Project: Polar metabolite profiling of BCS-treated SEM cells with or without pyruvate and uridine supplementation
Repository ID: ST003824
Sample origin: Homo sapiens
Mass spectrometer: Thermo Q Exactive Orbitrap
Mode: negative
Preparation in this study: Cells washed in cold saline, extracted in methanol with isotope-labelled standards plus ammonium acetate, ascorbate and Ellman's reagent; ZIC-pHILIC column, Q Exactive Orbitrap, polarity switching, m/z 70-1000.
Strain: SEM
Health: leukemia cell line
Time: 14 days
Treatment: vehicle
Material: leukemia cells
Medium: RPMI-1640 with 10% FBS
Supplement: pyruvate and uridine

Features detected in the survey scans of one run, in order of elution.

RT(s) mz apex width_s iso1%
443 182.999 1.4e5 22 -
443 277.144 1.4e5 53 -
443 382.983 1.2e5 10 -
443 375.038 1.2e5 6 -
443 144.111 1.1e5 25 -
443 278.013 1.1e5 9 -
443 131.071 1.0e5 28 -
443 320.063 9.8e4 4 -
443 96.009 9.4e4 6 -
443 423.039 9.2e4 43 -
443 103.040 9.0e4 21 -
443 185.118 8.7e4 21 -
443 171.041 8.5e4 9 -
443 584.976 8.5e4 7 -
443 190.949 7.8e4 10 -
443 169.098 7.7e4 9 -
443 84.009 7.4e4 7 -
443 187.061 6.8e4 12 -
443 152.981 6.7e4 7 -
444 372.971 2.0e5 21 -
444 265.056 1.6e5 15 -
444 199.170 4.1e5 139 -
444 460.078 2.1e5 8 -
444 255.062 8.8e4 13 -
444 477.069 6.8e4 19 -
444 335.038 6.5e4 6 -
446 215.020 1.8e5 7 -
446 113.024 1.2e5 21 -
446 292.067 9.6e4 23 -
446 185.987 8.4e4 19 -
446 146.025 8.3e4 41 -
447 461.074 8.0e5 16 18
447 487.093 1.1e5 12 -
447 171.030 8.4e5 21 -
447 303.035 1.5e5 26 -
447 355.052 1.3e5 12 -
447 151.061 1.2e5 13 -
447 531.116 9.4e4 13 -
447 298.047 7.8e4 45 -
447 209.003 7.2e4 16 -
449 80.965 6.2e5 12 -
449 124.023 4.3e5 57 -
449 218.031 3.9e5 45 -
449 305.032 3.4e5 13 9
449 458.903 2.0e5 29 -
449 219.032 1.8e5 9 -
449 164.989 1.8e5 30 -
449 460.901 1.4e5 21 -
449 375.074 1.1e5 10 -
450 426.937 1.3e6 3 16
450 276.987 1.2e6 3 -
450 332.063 1.1e6 3 -
450 409.043 9.7e5 4 14
450 330.047 8.9e5 3 16
450 398.958 8.3e5 3 -
450 321.985 7.3e5 3 -
450 321.001 6.0e5 3 -
450 416.946 5.4e5 3 -
450 245.015 4.4e5 3 -
450 625.951 4.2e5 3 22
450 427.054 2.8e5 3 -
450 302.052 2.7e5 3 -
450 584.976 2.4e5 3 -
450 275.996 2.4e5 3 -
450 426.071 2.1e5 3 -
450 304.068 1.5e5 3 -
450 407.028 1.1e5 3 -
450 349.015 9.6e4 6 -
450 304.036 9.3e4 4 -
450 425.003 7.8e4 10 -
450 320.063 6.3e4 6 -
450 228.012 1.4e6 3 -
450 122.991 7.1e5 6 -
450 110.991 6.6e5 6 -
450 277.944 1.6e5 4 -
450 197.977 1.5e5 9 -
450 168.984 1.5e5 4 -
450 153.990 1.4e5 12 -
450 135.971 1.1e5 50 -
450 159.030 1.1e5 15 -
450 549.986 1.0e5 15 -
450 201.981 8.2e4 16 -
450 378.969 6.3e4 6 -
451 478.088 6.7e4 12 -
452 115.076 7.7e5 142 -
452 112.988 6.5e5 10 -
452 479.085 2.9e5 17 -
452 347.026 2.6e5 32 17
452 161.046 1.1e5 16 -
452 143.035 6.9e4 16 -
453 476.085 1.6e5 16 -
453 206.031 1.2e6 30 8
453 143.108 9.5e5 135 -
453 75.009 9.4e5 62 -
453 297.047 4.2e5 51 -
453 127.999 2.4e5 95 -
453 93.034 2.2e5 44 -
453 168.009 1.8e5 33 -
453 185.155 1.5e5 107 -
453 371.066 1.4e5 45 25
453 254.015 1.3e5 19 -
453 72.993 1.2e5 50 -
453 185.082 1.2e5 54 -
453 453.088 1.1e5 16 -
453 323.043 1.0e5 14 -
453 398.057 8.6e4 24 -
453 469.084 8.3e4 17 -
453 320.043 7.6e4 10 -
453 201.113 7.2e4 9 -
453 128.997 6.4e4 9 -
453 221.030 6.2e4 7 -
453 118.041 6.2e4 16 -
454 276.987 1.1e6 3 -
454 274.000 1.0e6 3 -
454 586.992 9.1e5 3 -
454 426.937 8.8e5 3 -
454 398.958 6.2e5 3 -
454 330.047 5.6e5 6 -
454 228.013 5.0e5 3 -
454 416.946 3.7e5 4 -
454 625.952 3.6e5 4 -
454 321.000 2.5e5 3 -
455 149.045 1.3e5 21 -
455 197.996 1.3e5 9 -
455 169.000 1.1e5 19 -
455 199.098 1.0e5 16 -
455 200.986 9.4e4 6 -
455 235.170 8.6e4 26 -
455 212.076 7.3e4 11 -
455 136.033 6.6e4 21 -
455 200.174 6.0e4 9 -
456 123.015 7.4e5 41 7
456 406.044 4.7e5 30 -
456 408.047 2.4e5 51 -
456 162.041 2.2e5 36 -
456 189.091 2.1e5 11 -
456 424.054 1.9e5 26 -
456 405.047 1.8e5 24 -
456 423.068 1.1e5 12 -
456 335.043 9.1e4 12 -
456 166.044 7.9e4 6 -
456 191.011 7.1e4 9 -
456 269.249 6.0e4 9 -
458 76.970 2.9e5 54 -
458 181.070 1.3e5 13 -
458 249.150 1.1e5 38 -
458 210.034 9.2e4 16 -
458 126.020 6.3e4 9 -
458 155.071 6.0e4 9 -
459 425.057 1.4e5 14 34
459 356.999 1.0e5 33 -
459 402.061 7.5e4 33 -
459 177.092 7.5e4 9 -
459 183.103 6.8e4 30 -
459 257.030 6.6e4 11 -
461 74.991 1.8e5 53 -
461 291.008 1.4e5 26 -
461 407.063 1.2e5 41 -
462 260.992 1.4e6 3 -
462 362.993 1.0e6 3 18
462 275.013 1.0e6 3 17
462 586.993 7.3e5 3 30
462 276.987 6.4e5 3 -
462 426.937 6.0e5 3 17
462 274.000 5.7e5 3 -
462 321.985 5.0e5 3 -
462 332.063 4.6e5 3 -
462 366.987 3.3e5 3 33
462 416.946 3.2e5 3 -
462 625.951 3.2e5 3 28
462 321.001 1.5e5 3 -
462 584.975 1.4e5 3 -
462 352.971 1.1e5 3 -
462 396.038 6.4e4 6 -
462 122.991 9.3e5 6 -
462 275.980 6.8e5 3 -
462 110.991 5.5e5 6 -
462 228.013 4.9e5 3 -
462 220.179 3.2e5 49 -
462 277.995 2.9e5 5 -
462 197.978 2.2e5 21 -
462 784.154 1.5e5 12 48
462 116.983 1.4e5 41 -
462 98.025 1.3e5 50 -
462 127.076 1.3e5 30 -
462 185.969 1.2e5 5 -
462 154.996 1.0e5 5 -
462 135.945 9.8e4 47 -
462 608.976 9.7e4 3 -
462 127.040 9.6e4 17 -
462 292.011 9.2e4 5 -
462 137.024 9.1e4 38 -
462 372.994 8.6e4 6 -
462 527.043 8.6e4 6 -
462 409.063 8.6e4 6 -
462 135.986 8.3e4 8 -
462 393.037 8.1e4 3 -
462 217.016 7.4e4 33 -
462 220.147 7.1e4 5 -
464 243.051 1.4e5 32 -
